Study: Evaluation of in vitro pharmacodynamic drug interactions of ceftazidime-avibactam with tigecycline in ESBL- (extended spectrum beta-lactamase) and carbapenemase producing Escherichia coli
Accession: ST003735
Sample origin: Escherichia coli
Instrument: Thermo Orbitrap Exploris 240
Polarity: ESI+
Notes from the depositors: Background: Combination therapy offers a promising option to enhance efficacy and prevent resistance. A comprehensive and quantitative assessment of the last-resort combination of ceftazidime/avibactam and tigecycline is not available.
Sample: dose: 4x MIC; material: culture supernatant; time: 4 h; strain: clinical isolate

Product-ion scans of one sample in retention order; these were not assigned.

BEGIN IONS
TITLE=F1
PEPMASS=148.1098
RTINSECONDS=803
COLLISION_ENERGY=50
56.0494 3
57.0528 2
68.0575 2
84.0442 3
84.0807 32
85.0840 100
131.0898 18
END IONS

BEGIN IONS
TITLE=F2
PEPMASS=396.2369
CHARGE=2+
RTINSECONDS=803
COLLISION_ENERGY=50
84.0807 100
120.0808 20
121.1261 9
127.2311 9
129.1026 10
136.1650 9
228.4137 38
231.1501 13
447.2600 10
END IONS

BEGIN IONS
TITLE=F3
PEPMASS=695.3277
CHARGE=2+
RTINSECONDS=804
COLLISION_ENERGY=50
144.8619 10
228.4170 100
326.3442 11
582.3023 30
695.3294 80
950.4703 15
1327.9568 13
1355.9921 13
END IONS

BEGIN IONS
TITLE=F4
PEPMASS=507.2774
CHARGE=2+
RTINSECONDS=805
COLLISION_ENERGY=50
109.0776 6
112.0877 9
115.0867 9
129.9203 6
143.0817 12
143.1180 47
171.0768 11
196.1666 7
228.3921 6
228.4176 100
272.6704 11
305.5312 6
366.1183 7
395.5837 5
413.7143 26
422.2263 21
507.2791 47
713.3669 11
826.4150 29
827.4083 7
END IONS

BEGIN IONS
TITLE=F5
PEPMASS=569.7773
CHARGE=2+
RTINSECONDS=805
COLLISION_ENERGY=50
127.0866 32
151.8126 32
193.3621 28
228.4259 100
294.9402 32
355.3774 30
355.4322 32
392.5348 32
545.5862 32
562.2990 31
1027.6200 32
END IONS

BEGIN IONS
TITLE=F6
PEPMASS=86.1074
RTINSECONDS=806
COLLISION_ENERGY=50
41.0384 25
69.0698 100
END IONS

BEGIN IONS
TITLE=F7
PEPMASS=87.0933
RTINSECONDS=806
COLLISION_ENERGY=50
41.0385 16
42.0419 19
70.0732 100
END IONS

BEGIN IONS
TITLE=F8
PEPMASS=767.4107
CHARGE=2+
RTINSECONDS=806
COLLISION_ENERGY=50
172.2199 14
228.4095 100
596.0590 13
767.4171 20
769.4863 14
END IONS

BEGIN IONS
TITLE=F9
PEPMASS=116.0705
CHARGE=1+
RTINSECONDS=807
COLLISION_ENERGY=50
70.0651 100
116.0705 21
END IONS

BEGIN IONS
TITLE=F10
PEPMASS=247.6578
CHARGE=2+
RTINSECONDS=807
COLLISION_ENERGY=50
59.5094 6
66.4570 7
70.0651 100
84.0807 33
86.0964 11
110.0713 29
123.5670 6
129.1023 11
156.0770 22
228.4176 44
448.6265 7
END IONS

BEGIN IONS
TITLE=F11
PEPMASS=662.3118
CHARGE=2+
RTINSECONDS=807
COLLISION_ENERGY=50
143.0815 19
187.1081 29
194.4246 15
228.3978 33
228.4288 100
262.8443 15
594.4310 19
653.6338 17
1110.3652 16
END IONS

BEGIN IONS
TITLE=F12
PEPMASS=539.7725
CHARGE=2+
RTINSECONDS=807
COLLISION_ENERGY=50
118.4254 26
146.2736 24
157.1769 24
228.4042 100
228.4348 71
577.3978 28
END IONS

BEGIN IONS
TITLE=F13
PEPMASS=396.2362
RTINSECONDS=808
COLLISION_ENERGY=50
70.0652 55
84.0448 18
84.0808 100
98.9401 19
END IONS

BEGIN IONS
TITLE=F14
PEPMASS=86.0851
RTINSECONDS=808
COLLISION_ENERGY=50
41.0385 31
44.0494 17
69.0698 100
END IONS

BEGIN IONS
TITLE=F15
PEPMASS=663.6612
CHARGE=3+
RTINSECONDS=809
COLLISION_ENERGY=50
228.4176 100
357.1978 15
663.6641 20
1177.3195 13
1840.6317 16
END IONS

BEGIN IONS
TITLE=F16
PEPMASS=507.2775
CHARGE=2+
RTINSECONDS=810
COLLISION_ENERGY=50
112.0870 19
143.1185 100
171.0760 23
228.4148 49
314.1663 26
413.7138 57
422.2279 31
507.2799 92
713.3694 33
717.8234 22
826.4163 65
890.8322 26
END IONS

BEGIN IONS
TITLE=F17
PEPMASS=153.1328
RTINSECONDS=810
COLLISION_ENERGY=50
45.5054 5
45.9883 6
79.7071 6
89.0975 100
136.1065 14
END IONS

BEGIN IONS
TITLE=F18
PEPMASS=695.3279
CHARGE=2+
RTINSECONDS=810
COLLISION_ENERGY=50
181.2000 20
227.7480 20
228.4038 100
228.4350 47
357.9395 19
582.2941 24
695.3311 79
END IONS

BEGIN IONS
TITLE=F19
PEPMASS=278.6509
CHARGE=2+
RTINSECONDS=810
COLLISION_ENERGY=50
60.0557 23
70.0651 100
78.1096 25
86.6133 22
89.2458 26
110.0607 21
116.0713 25
135.3269 21
144.9512 25
145.9096 23
153.0659 74
187.8810 24
195.0773 25
228.4030 29
228.4273 43
END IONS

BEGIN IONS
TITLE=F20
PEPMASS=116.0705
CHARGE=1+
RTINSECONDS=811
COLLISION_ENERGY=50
70.0651 100
116.0706 19
END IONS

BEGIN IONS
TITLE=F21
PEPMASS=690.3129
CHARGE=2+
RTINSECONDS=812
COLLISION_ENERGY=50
187.1073 38
228.4172 100
366.1119 23
454.2323 37
521.9866 23
926.3906 31
END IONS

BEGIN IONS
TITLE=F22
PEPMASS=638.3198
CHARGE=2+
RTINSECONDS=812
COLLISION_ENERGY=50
166.0866 15
228.4030 100
228.4359 61
1090.5287 21
END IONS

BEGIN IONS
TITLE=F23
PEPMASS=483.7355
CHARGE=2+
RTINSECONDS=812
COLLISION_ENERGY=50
140.0054 17
188.6848 14
191.8605 14
228.3713 21
228.4174 100
228.4820 18
414.5953 22
END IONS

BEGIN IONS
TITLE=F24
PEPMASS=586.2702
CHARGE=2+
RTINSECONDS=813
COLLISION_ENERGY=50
155.8381 10
168.9735 10
228.3956 28
228.4282 100
233.0132 11
412.6244 9
799.5328 11
990.4855 12
1019.7987 9
END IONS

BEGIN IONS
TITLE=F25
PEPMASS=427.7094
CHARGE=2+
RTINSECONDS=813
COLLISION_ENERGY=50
97.9643 20
141.5425 18
155.0466 22
177.8058 22
228.3990 53
228.4302 100
233.0247 19
248.6122 20
298.8939 21
483.1901 29
END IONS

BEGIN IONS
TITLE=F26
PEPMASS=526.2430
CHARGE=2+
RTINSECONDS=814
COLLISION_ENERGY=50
110.0714 15
113.0182 13
144.9229 12
161.7959 12
165.9557 14
189.0861 23
192.0302 12
228.4179 100
343.1493 13
638.2994 14
717.9148 13
766.3507 26
END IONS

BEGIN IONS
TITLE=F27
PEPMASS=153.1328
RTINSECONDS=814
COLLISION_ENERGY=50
42.2927 8
48.4655 7
59.0126 9
89.0975 100
99.8149 8
134.5974 8
END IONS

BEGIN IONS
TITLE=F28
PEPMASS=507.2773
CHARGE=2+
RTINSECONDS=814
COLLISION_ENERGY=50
120.9257 12
143.1187 11
180.4968 11
183.6088 10
206.1641 11
217.8767 11
228.3989 63
228.4315 100
274.6188 11
507.2848 14
547.3577 12
630.7237 13
END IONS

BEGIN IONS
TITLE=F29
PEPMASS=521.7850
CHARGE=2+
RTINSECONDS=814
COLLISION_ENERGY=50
109.6615 12
129.1026 31
140.0569 14
162.3989 14
164.0583 14
166.8480 14
193.3097 12
228.4173 100
291.5572 15
312.9485 15
363.7789 16
END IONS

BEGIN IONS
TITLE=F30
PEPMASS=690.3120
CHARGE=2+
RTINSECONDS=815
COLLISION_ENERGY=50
187.1085 21
228.4173 100
729.3420 12
END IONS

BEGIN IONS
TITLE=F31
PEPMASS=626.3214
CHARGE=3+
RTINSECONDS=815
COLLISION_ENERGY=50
204.0864 19
228.3702 34
228.4244 100
1755.0297 19
END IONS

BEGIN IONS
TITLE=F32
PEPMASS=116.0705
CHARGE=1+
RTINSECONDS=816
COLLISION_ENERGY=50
70.0651 100
116.0706 21
END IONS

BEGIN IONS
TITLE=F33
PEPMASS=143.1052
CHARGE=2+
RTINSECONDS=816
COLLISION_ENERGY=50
55.0542 43
59.9726 36
60.4860 28
65.0603 57
70.0651 100
71.1851 30
78.5660 49
92.5631 91
101.5031 33
106.5614 41
112.0877 62
134.5921 50
173.8557 30
210.6932 27
228.4259 79
END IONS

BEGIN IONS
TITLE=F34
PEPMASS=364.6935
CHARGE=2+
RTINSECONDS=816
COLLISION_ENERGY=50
84.0811 7
86.0603 13
96.0809 5
143.9789 5
187.0748 5
220.5829 5
228.4176 100
364.6935 6
END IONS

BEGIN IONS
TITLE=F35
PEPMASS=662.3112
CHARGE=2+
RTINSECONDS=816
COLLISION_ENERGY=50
143.0815 12
162.5994 8
187.1069 9
192.6830 6
196.7696 7
228.4173 100
1128.0825 8
END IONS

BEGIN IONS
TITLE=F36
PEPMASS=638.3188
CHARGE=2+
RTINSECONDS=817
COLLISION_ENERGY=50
192.9405 18
196.1115 16
228.4017 98
228.4335 100
251.3671 20
372.0481 20
416.5755 19
451.5012 19
478.4019 24
662.5645 22
687.0228 19
760.9518 19
END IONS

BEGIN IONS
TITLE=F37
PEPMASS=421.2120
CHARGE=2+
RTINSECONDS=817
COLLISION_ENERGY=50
113.2161 13
116.6574 13
127.0865 14
181.4814 14
187.6661 14
194.1281 14
228.4166 100
318.4388 13
364.6122 14
481.4837 17
615.9196 15
722.5478 15
END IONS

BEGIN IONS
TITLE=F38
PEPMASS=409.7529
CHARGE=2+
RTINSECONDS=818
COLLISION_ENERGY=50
86.0967 20
100.6925 18
129.1022 67
175.6408 23
185.0933 22
203.1029 42
228.4180 100
228.4758 22
228.5264 20
286.2827 20
482.3101 25
641.7272 21
END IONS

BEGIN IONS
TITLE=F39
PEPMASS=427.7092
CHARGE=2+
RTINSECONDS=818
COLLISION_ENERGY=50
115.0868 32
127.0868 24
129.1029 21
135.4865 12
155.0453 44
228.4167 100
228.4393 11
237.9091 12
295.8373 12
483.1929 58
556.8812 13
583.2574 12
592.9223 14
611.2505 40
END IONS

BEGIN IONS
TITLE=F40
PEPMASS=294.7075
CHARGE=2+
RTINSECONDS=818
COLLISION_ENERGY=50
66.7792 11
72.0806 100
84.0806 89
86.0967 44
97.3002 11
129.1024 54
130.0857 17
228.3983 31
228.4293 95
230.1492 17
242.0990 10
354.6249 11
424.1892 14
512.1087 13
END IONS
